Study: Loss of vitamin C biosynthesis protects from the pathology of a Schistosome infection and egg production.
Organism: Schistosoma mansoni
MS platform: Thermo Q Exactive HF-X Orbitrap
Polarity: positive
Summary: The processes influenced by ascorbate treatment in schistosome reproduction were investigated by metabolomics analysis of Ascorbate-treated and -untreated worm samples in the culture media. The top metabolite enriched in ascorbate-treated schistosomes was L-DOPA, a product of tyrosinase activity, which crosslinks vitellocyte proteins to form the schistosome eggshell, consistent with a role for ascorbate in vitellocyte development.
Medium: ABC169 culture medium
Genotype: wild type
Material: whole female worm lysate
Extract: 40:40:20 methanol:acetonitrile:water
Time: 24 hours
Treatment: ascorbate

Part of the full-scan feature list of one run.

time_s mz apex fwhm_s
588 213.093 1.3e5 9
588 370.294 1.2e5 14
588 313.175 1.2e5 22
588 156.113 1.2e5 13
588 738.179 1.0e5 13
588 89.079 7.5e4 38
588 104.992 6.4e4 10
588 199.107 5.5e4 8
588 236.149 5.2e4 13
589 277.102 3.3e5 10
589 186.123 2.7e5 26
589 212.151 2.0e5 33
589 156.073 1.3e5 23
589 172.115 1.2e5 22
589 95.085 1.1e5 38
589 272.017 9.0e4 20
589 649.930 8.5e4 21
589 391.283 6.3e4 67
589 157.097 5.6e4 9
589 113.090 5.5e4 13
590 212.088 4.1e5 8
590 125.071 3.5e5 94
590 194.084 2.4e5 20
590 383.217 1.7e5 26
590 208.169 1.5e5 76
590 270.147 1.5e5 94
590 213.123 1.0e5 92
590 128.107 6.1e4 13
590 431.084 6.1e4 34
591 212.037 2.8e5 21
591 97.039 1.9e5 40
591 546.398 1.8e5 23
591 94.045 1.5e5 17
591 212.076 9.6e4 17
591 290.097 8.8e4 24
591 239.148 8.1e4 60
591 169.097 6.4e4 23
593 212.089 4.0e5 16
593 194.117 3.8e5 114
593 552.955 3.1e5 16
593 551.966 2.1e5 15
593 320.108 1.4e5 20
593 611.975 1.3e5 16
593 264.090 9.6e4 14
593 269.107 9.4e4 23
593 212.071 6.2e4 26
593 188.092 6.1e4 13
593 403.178 5.9e4 16
593 212.119 5.7e4 23
594 199.038 3.1e5 13
594 225.403 1.7e5 15
594 414.320 1.3e5 28
594 591.981 1.3e5 15
594 573.935 1.3e5 16
594 193.133 1.2e5 26
594 590.424 9.6e4 24
594 212.164 7.8e4 38
594 136.086 7.5e4 10
594 185.092 7.3e4 44
595 529.982 1.6e6 16
595 545.958 6.9e5 17
595 589.008 6.7e5 13
595 567.927 4.8e5 17
595 627.198 4.3e5 11
595 175.144 3.7e5 18
595 508.219 1.8e5 9
595 123.040 1.3e5 13
595 206.991 1.3e5 16
595 589.909 1.0e5 23
595 145.097 9.7e4 53
595 185.021 9.7e4 8
595 529.747 7.7e4 9
595 77.872 5.9e4 13
596 263.087 1.0e6 8
596 140.002 5.5e5 11
596 206.077 5.1e5 10
596 410.025 3.2e5 13
596 377.129 2.9e5 15
596 126.999 2.2e5 13
596 228.195 2.1e5 15
596 525.028 1.7e5 13
596 113.107 1.6e5 46
596 310.200 1.6e5 23
596 74.097 1.3e5 7
596 354.284 1.3e5 3
596 101.071 1.2e5 113
596 481.105 9.3e4 15
596 139.017 9.3e4 17
596 257.149 8.7e4 26
596 123.080 8.3e4 30
596 741.058 5.8e4 10
596 313.114 5.2e4 9
597 1014.996 1.1e6 8
597 1036.966 1.0e6 9
597 293.097 8.4e5 14
597 183.061 4.7e5 15
597 348.069 3.8e5 16
597 222.054 3.7e5 14
597 166.051 3.7e5 11
597 204.995 2.6e5 18
